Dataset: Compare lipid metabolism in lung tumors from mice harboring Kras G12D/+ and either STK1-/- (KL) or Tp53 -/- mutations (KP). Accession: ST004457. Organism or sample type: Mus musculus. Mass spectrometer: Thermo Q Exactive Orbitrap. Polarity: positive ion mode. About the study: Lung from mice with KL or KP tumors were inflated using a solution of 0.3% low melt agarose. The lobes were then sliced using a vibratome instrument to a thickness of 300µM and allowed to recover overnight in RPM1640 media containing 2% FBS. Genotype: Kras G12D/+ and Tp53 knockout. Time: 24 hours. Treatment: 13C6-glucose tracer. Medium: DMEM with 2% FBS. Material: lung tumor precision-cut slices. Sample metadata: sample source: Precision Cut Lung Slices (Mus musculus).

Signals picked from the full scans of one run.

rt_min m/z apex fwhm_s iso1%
11.69 818.570 1.4e6 8 -
11.69 788.559 1.3e6 7 -
11.69 1573.125 7.7e5 7 -
11.70 1518.128 5.5e6 5 -
11.70 714.543 4.3e6 8 43
11.70 1447.115 1.4e6 4 -
11.70 891.595 1.4e6 4 80
11.70 1521.140 1.3e6 4 -
11.70 1449.121 1.2e6 5 91
11.70 1453.135 1.1e6 3 70
11.70 1544.134 9.1e5 8 -
11.70 634.576 9.0e5 4 -
11.70 933.772 6.3e5 4 -
11.70 743.531 5.3e6 5 38
11.70 752.620 1.9e6 8 -
11.70 763.658 1.1e6 5 -
11.70 1428.043 9.1e5 5 74
11.71 716.558 3.1e6 10 -
11.71 759.644 2.5e6 7 51
11.71 746.512 2.4e6 9 -
11.71 1435.122 2.3e6 8 97
11.71 1475.080 9.5e5 4 104
11.71 798.600 9.5e5 6 -
11.71 1566.131 8.3e5 5 114
11.72 755.630 3.2e6 6 61
11.72 795.573 2.1e6 10 -
11.72 1448.115 1.5e6 6 -
11.72 1446.111 1.2e6 8 -
11.72 1547.102 8.1e5 4 -
11.73 841.577 6.2e6 11 -
11.73 751.617 3.6e6 8 -
11.73 753.624 2.8e6 6 -
11.73 1572.121 1.3e6 5 -
11.73 1483.164 1.3e6 7 93
11.73 1544.088 1.2e6 6 -
11.73 1527.121 1.0e6 4 -
11.73 1472.067 1.0e6 6 -
11.74 1522.106 6.9e6 6 112
11.74 698.513 3.3e6 7 40
11.74 1451.129 1.5e6 7 -
11.74 1530.131 6.7e5 4 -
11.74 1486.177 6.2e5 4 124
11.75 797.580 2.0e6 7 46
11.75 717.562 1.4e6 7 -
11.75 879.802 8.9e5 8 -
11.76 794.570 4.5e6 10 -
11.76 757.544 3.2e6 7 37
11.76 856.584 2.6e6 9 -
11.76 754.626 2.5e6 6 -
11.76 859.594 1.8e6 6 61
11.76 727.576 1.5e6 9 -
11.76 773.579 4.3e6 7 58
11.76 770.510 2.0e6 7 46
11.76 751.528 7.8e5 4 -
11.76 888.793 7.4e5 13 -
11.77 1423.057 3.7e6 5 55
11.77 906.821 2.5e6 7 -
11.77 863.789 2.1e6 4 -
11.77 694.520 1.6e6 5 -
11.77 866.799 1.4e6 14 -
11.77 815.686 1.2e6 10 -
11.78 770.570 5.0e6 7 45
11.78 842.582 2.4e6 10 77
11.78 747.514 1.3e6 7 -
11.78 1480.060 1.2e6 5 72
11.78 701.544 8.1e5 3 -
11.79 889.795 4.5e6 8 63
11.79 867.817 3.6e6 7 58
11.79 953.827 3.5e6 6 59
11.79 862.785 2.4e6 8 -
11.79 856.774 2.1e6 7 -
11.79 860.806 1.8e6 5 75
11.80 693.516 5.7e6 6 -
11.80 822.601 4.9e6 4 47
11.80 1422.054 4.1e6 5 -
11.80 946.784 3.7e6 7 61
11.80 549.488 2.0e6 5 40
11.80 974.817 1.8e6 7 83
11.80 930.821 1.7e6 13 -
11.80 702.544 1.4e6 8 -
11.80 832.776 1.3e6 3 -
11.80 1454.060 7.7e5 6 -
11.80 756.538 7.3e5 4 -
11.81 766.574 7.2e6 4 46
11.81 886.786 4.0e6 6 68
11.81 877.795 3.4e6 13 68
11.81 874.785 3.2e6 6 66
11.81 865.796 3.0e6 7 -
11.81 816.575 2.5e6 5 55
11.81 970.785 2.5e6 5 -
11.81 846.753 1.7e6 7 57
11.81 556.530 1.6e6 5 -
11.81 977.827 1.4e6 8 -
11.81 795.594 1.3e6 3 -
11.81 1512.101 1.2e6 3 -
11.81 804.574 1.2e6 10 -
11.81 1000.832 1.0e6 5 -
11.81 995.789 1.0e6 5 -
11.81 741.670 7.7e5 5 -
11.82 821.619 4.5e6 4 34
11.82 815.598 3.2e6 4 77
11.82 814.596 2.8e6 4 -
11.82 908.770 1.6e6 4 68
11.82 932.770 1.4e6 8 -
11.82 952.823 1.4e6 6 -
11.82 904.590 9.3e5 9 -
11.83 1612.132 6.7e6 3 105
11.83 817.606 4.3e6 4 66
11.83 872.760 2.4e6 7 -
11.83 1496.068 2.2e6 5 113
11.83 506.493 1.6e6 3 -
11.83 524.504 1.3e6 3 -
11.83 776.560 1.0e6 7 -
11.83 1597.123 8.4e5 3 -
11.83 907.824 7.6e5 3 -
11.83 1452.100 5.3e6 4 96
11.83 828.551 4.2e6 4 62
11.83 1527.109 4.1e6 14 -
11.83 814.574 2.8e6 4 43
11.83 704.559 1.6e6 8 -
11.83 831.561 1.5e6 3 -
11.83 724.527 1.4e6 4 46
11.83 1570.085 1.3e6 2 -
11.83 728.522 1.2e6 5 -
11.83 1513.104 9.4e5 3 -
11.84 1529.123 2.6e6 3 72
11.84 742.573 1.3e6 11 68
11.84 748.585 1.3e6 5 -
11.84 1497.141 1.2e6 10 -
11.84 626.514 8.5e5 3 -
11.85 1549.093 4.2e6 4 93
11.85 731.591 1.3e6 6 -
11.85 520.508 8.3e5 4 -
11.86 1505.125 7.2e6 5 89
11.86 1503.112 6.5e6 6 57
11.86 791.598 5.9e6 6 -
11.86 792.602 5.1e6 5 -
11.86 797.619 4.5e6 6 47
11.86 1574.169 1.4e6 3 -
11.86 777.565 1.3e6 5 -
11.86 1580.184 1.2e6 3 84
11.86 623.503 1.1e6 7 -
11.86 1576.171 1.0e6 5 106
11.87 793.605 6.5e6 5 63
11.87 1481.125 6.1e6 5 95
11.87 804.551 5.4e6 7 58
11.87 1546.085 4.2e6 4 74
11.87 1472.108 2.3e6 6 -
11.87 1555.181 1.7e6 5 98
11.87 734.512 1.4e6 4 -
11.88 781.555 3.9e6 9 -
11.88 728.579 1.3e6 10 -
11.88 694.555 1.2e6 3 -
11.89 1449.110 3.8e6 5 -
11.89 777.634 1.5e6 7 -
11.89 1552.173 1.3e6 6 111
11.89 698.570 1.3e6 5 -
11.89 1448.067 8.0e5 8 -
11.90 767.599 7.3e6 6 -
11.90 1478.114 7.0e6 6 122
11.90 1554.178 1.7e6 5 -
11.90 752.561 1.6e6 8 -
11.90 1529.176 1.5e6 5 114
11.90 800.629 1.5e6 5 74
11.90 696.562 9.8e5 5 -
11.90 1462.026 6.7e5 4 -
11.90 768.603 6.4e6 6 -
11.90 772.527 5.5e6 7 61
11.90 1504.106 2.9e6 3 -
11.90 1473.112 2.0e6 6 -
11.90 1534.190 1.3e6 5 -
11.90 1531.086 1.1e6 5 -
11.91 780.552 7.0e6 8 -
11.91 1448.108 3.5e6 5 -
11.91 816.591 2.0e6 5 41
11.91 753.566 1.9e6 7 -
11.91 1504.035 9.2e5 8 -
11.91 757.581 7.2e5 4 -
11.92 1477.094 5.9e6 4 -
11.92 1505.039 1.5e6 3 -
11.92 1550.164 1.5e6 7 92
11.92 731.574 1.1e6 7 -
11.92 1472.067 1.0e6 8 139
11.92 602.513 8.0e5 6 -
11.93 1456.038 7.3e6 4 78
11.93 607.566 2.8e6 5 42
11.93 762.506 2.5e6 5 72
11.93 728.561 1.7e6 5 74
11.93 793.568 1.2e6 6 -
11.93 599.476 8.9e5 4 -
11.93 1438.028 8.8e5 4 -
11.94 1480.037 4.8e6 5 107
11.94 710.512 4.5e6 5 43
11.94 599.503 4.5e6 7 38
11.94 575.503 4.3e6 5 39
11.94 1450.118 3.9e6 6 84
11.94 1453.129 1.8e6 4 -
11.94 755.576 1.6e6 6 50
11.94 751.559 1.1e6 6 -
11.94 725.552 9.2e5 4 69
